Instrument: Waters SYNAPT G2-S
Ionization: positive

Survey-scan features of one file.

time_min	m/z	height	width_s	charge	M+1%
10.44	283.1217	3.7e3	21	-	-
10.44	755.2823	3.1e3	21	-	-
10.44	224.0594	2.6e3	17	-	-
10.44	120.1018	1.7e3	47	-	-
10.44	458.4711	1.3e3	42	-	-
10.52	828.2977	1.9e3	38	-	-
10.58	236.9920	6.2e3	38	-	-
10.58	560.2149	6.0e3	17	-	-
10.58	825.0373	3.2e3	26	-	-
10.58	824.8335	2.9e3	22	-	-
10.67	276.1180	2.3e3	30	-	-
10.67	482.3070	1.7e3	26	-	-
10.67	514.5326	1.4e3	50	-	-
10.67	361.3651	1.3e3	50	-	-
10.73	833.2383	5.4e3	59	-	-
10.73	677.2438	4.5e3	26	-	-
10.73	730.8821	3.6e3	17	2	81
10.73	543.1298	2.7e3	103	-	-
10.73	219.1335	2.3e3	43	-	-
10.81	759.2191	6.6e3	30	-	-
10.81	760.2178	6.2e3	63	-	-
10.81	834.2369	4.6e3	59	1	63
10.81	686.2001	4.2e3	51	-	-
10.81	627.1980	4.0e3	35	-	-
10.81	208.1694	2.6e3	80	-	-
10.87	842.4086	1.5e3	30	-	-
10.93	186.0764	7.2e3	12	-	-
10.93	116.0707	4.7e3	25	-	-
10.93	204.0865	3.9e3	25	-	-
10.93	280.0968	2.2e3	72	-	-
10.93	762.3911	1.1e3	38	-	-
11.02	332.1450	6.5e3	30	-	-
11.02	102.0552	3.3e3	59	-	-
11.02	126.0549	3.0e3	30	-	-
11.02	611.1807	2.0e3	68	-	-
11.02	123.0553	1.7e3	33	-	-
11.02	158.0923	1.7e3	30	-	-
11.08	175.1188	6.6e3	22	-	-
11.08	381.1039	5.5e3	26	-	-
11.08	274.1033	3.9e3	33	-	-
11.08	367.1965	3.4e3	17	-	-
11.08	704.1979	3.3e3	21	-	-
11.08	213.1235	2.8e3	72	-	-
11.08	803.4113	2.3e3	35	-	-
11.16	102.0915	6.4e3	47	-	-
11.16	484.2753	3.2e3	22	-	-
11.16	130.0864	2.9e3	38	-	-
11.16	132.0771	2.3e3	33	-	-
11.16	836.4214	1.4e3	35	-	-
11.22	684.1997	6.6e3	80	-	-
11.22	322.0653	6.2e3	26	-	-
11.22	408.0074	5.9e3	12	-	-
11.22	220.0927	3.9e3	17	-	-
11.22	761.2158	2.8e3	75	-	-
11.22	610.1813	2.8e3	201	-	-
11.22	612.1804	1.5e3	80	-	-
11.31	137.0459	6.9e3	12	-	-
11.31	310.1755	6.3e3	30	-	-
11.31	832.2370	6.0e3	63	-	-
11.31	292.1019	5.3e3	12	-	-
11.31	263.1238	4.1e3	26	-	-
11.31	240.2320	3.6e3	37	-	-
11.31	202.0826	1.8e3	17	-	-
11.37	816.4060	2.8e3	25	-	-
11.37	355.0692	1.8e3	42	-	-
11.43	392.0328	7.3e3	16	-	-
11.43	763.3579	5.2e3	17	-	-
11.43	300.2021	3.1e3	60	-	-
11.43	837.4084	1.3e3	35	-	-
11.51	280.0923	6.5e3	33	-	-
11.51	178.0583	2.4e3	26	-	-
11.57	408.1465	6.4e3	21	-	-
11.57	332.8946	5.7e3	26	-	-
11.57	314.9021	5.5e3	22	-	-
11.57	687.7917	4.0e3	17	-	-
11.57	401.2122	3.1e3	21	-	-
11.66	749.3619	6.3e3	17	-	-
11.66	267.0446	4.6e3	22	-	-
11.66	221.0180	2.9e3	26	-	-
11.66	250.8916	1.8e3	22	-	-
11.72	687.1957	3.9e3	30	-	-
11.80	264.0896	3.1e3	46	-	-
11.86	288.8593	6.5e3	25	-	-
11.86	177.1236	4.5e3	21	-	-
11.86	834.2353	3.7e3	90	-	-
11.92	180.9039	6.0e3	18	-	-
11.92	110.0713	5.8e3	60	-	-
11.92	261.1442	5.4e3	42	-	-
11.92	240.2317	4.6e3	51	-	-
11.92	156.0767	3.9e3	56	-	-
11.92	809.3849	2.3e3	25	-	-
11.92	792.3790	1.9e3	21	-	-
12.01	214.9692	4.7e3	16	-	-
12.01	204.0863	4.0e3	26	-	-
12.01	849.4230	2.4e3	74	-	-
12.01	832.4052	1.6e3	56	-	-
12.07	185.0412	5.3e3	13	-	-
12.07	333.0852	4.7e3	35	-	-
12.07	842.3882	1.7e3	37	-	-
12.15	242.6408	4.8e3	30	-	-
12.15	611.1819	1.6e3	76	-	-
12.22	758.2182	6.5e3	116	-	-
12.22	746.3785	2.3e3	44	-	-
12.30	833.3977	7.4e3	16	-	-
12.30	126.0550	6.8e3	21	-	-
12.30	840.3971	6.5e3	26	-	-
12.30	575.1305	6.0e3	25	-	-
12.30	686.1991	3.3e3	107	-	-
12.30	797.3862	2.7e3	21	-	-
12.30	834.2427	2.7e3	56	-	-
12.30	835.4055	1.9e3	30	-	-
12.30	748.3733	1.9e3	34	-	-
12.30	794.3706	1.9e3	42	-	-
12.30	471.2182	1.7e3	26	-	-
12.36	109.0284	6.5e3	25	-	-
12.36	289.1608	5.5e3	12	-	-
12.36	798.3969	2.6e3	30	-	-
12.36	837.4050	2.3e3	51	-	-
12.36	784.3813	1.8e3	48	-	-
12.42	832.2365	5.6e3	56	-	-
12.42	272.1709	4.9e3	56	-	-
12.42	116.0707	4.1e3	39	-	-
12.42	760.2167	4.0e3	116	1	50
12.42	806.3955	3.6e3	39	-	-
12.42	788.3896	1.8e3	35	-	-
12.42	601.3317	1.4e3	42	-	-
12.42	696.3521	1.4e3	35	-	-
12.51	374.2132	6.7e3	26	-	-
12.51	129.1021	4.0e3	34	-	-
12.51	831.4202	2.9e3	86	-	-
12.51	848.4111	2.5e3	64	-	-
12.51	830.3949	2.5e3	81	-	-
12.51	208.1693	2.0e3	93	-	-
12.57	230.0955	5.4e3	18	-	-
12.65	487.2582	4.5e3	23	-	-
12.72	301.1514	4.3e3	21	-	-
12.72	397.2542	3.7e3	30	-	-
12.72	832.4256	2.4e3	51	-	-
12.80	635.7693	2.0e3	21	-	-
12.86	838.4412	2.4e3	37	-	-
12.86	765.3645	2.3e3	17	-	-
12.86	692.3709	2.3e3	34	-	-
12.86	461.2429	2.2e3	16	-	-
12.86	848.9584	1.5e3	30	-	-
12.92	833.4088	2.0e3	34	-	-
12.92	843.4279	1.9e3	44	-	-
13.01	147.1128	6.3e3	17	-	-
13.01	816.4160	2.9e3	30	-	-
13.07	842.4203	2.0e3	35	-	-
13.15	383.0128	6.6e3	17	-	-
13.21	746.3840	2.0e3	26	-	-
13.30	206.1513	2.9e3	30	-	-
13.36	295.1492	3.9e3	46	-	-
13.36	844.3860	3.8e3	38	-	-
13.36	833.2278	3.1e3	60	-	-
13.50	848.0647	3.3e3	46	-	-
13.56	836.0510	3.5e3	21	-	-
13.65	759.2199	5.0e3	51	-	-
13.65	785.3951	3.8e3	26	-	-
13.65	831.9478	3.8e3	47	-	-
13.71	783.6153	4.6e3	47	-	-
13.71	807.3898	4.2e3	30	-	-
13.71	784.1338	4.1e3	21	-	-
13.71	826.0523	4.0e3	21	-	-
13.71	841.9591	3.9e3	30	-	-
13.71	825.5956	3.7e3	30	-	-
13.71	849.6545	3.3e3	47	-	-
13.79	842.0535	7.3e3	60	-	-
13.79	842.4102	6.8e3	30	-	-
13.79	763.4064	6.4e3	56	-	-
13.79	842.1009	6.2e3	38	-	-
13.79	801.8137	6.2e3	30	-	-
13.79	765.3665	5.7e3	30	-	-
13.79	806.1983	5.6e3	51	-	-
13.79	756.0012	5.6e3	47	-	-
13.79	786.3862	5.5e3	47	-	-
13.79	847.4018	5.5e3	47	-	-
13.79	806.0044	5.3e3	43	-	-
13.79	801.9558	5.2e3	30	-	-
13.79	809.7986	4.4e3	38	-	-
13.79	822.3984	4.2e3	42	-	-
13.79	765.0857	4.1e3	30	-	-
13.79	841.8114	3.9e3	35	-	-
13.79	803.7535	3.8e3	30	-	-
13.79	845.1019	3.7e3	43	-	-
13.79	839.8895	3.6e3	63	-	-
13.79	848.8277	3.3e3	47	-	-
13.79	793.5294	3.1e3	42	-	-
13.86	841.9480	6.9e3	30	-	-
13.86	842.0006	6.0e3	21	1	82
13.86	767.1305	5.7e3	25	-	-
13.86	803.5695	5.7e3	43	-	-
13.86	843.2027	4.6e3	30	-	-
13.86	843.6514	4.5e3	38	-	-
13.86	814.0528	4.1e3	60	-	-
13.86	826.4992	4.0e3	38	-	-
13.86	802.0986	4.0e3	43	-	-
13.86	847.0974	3.9e3	38	-	-
13.86	833.9986	3.3e3	38	-	-
13.86	836.1565	3.2e3	59	-	-
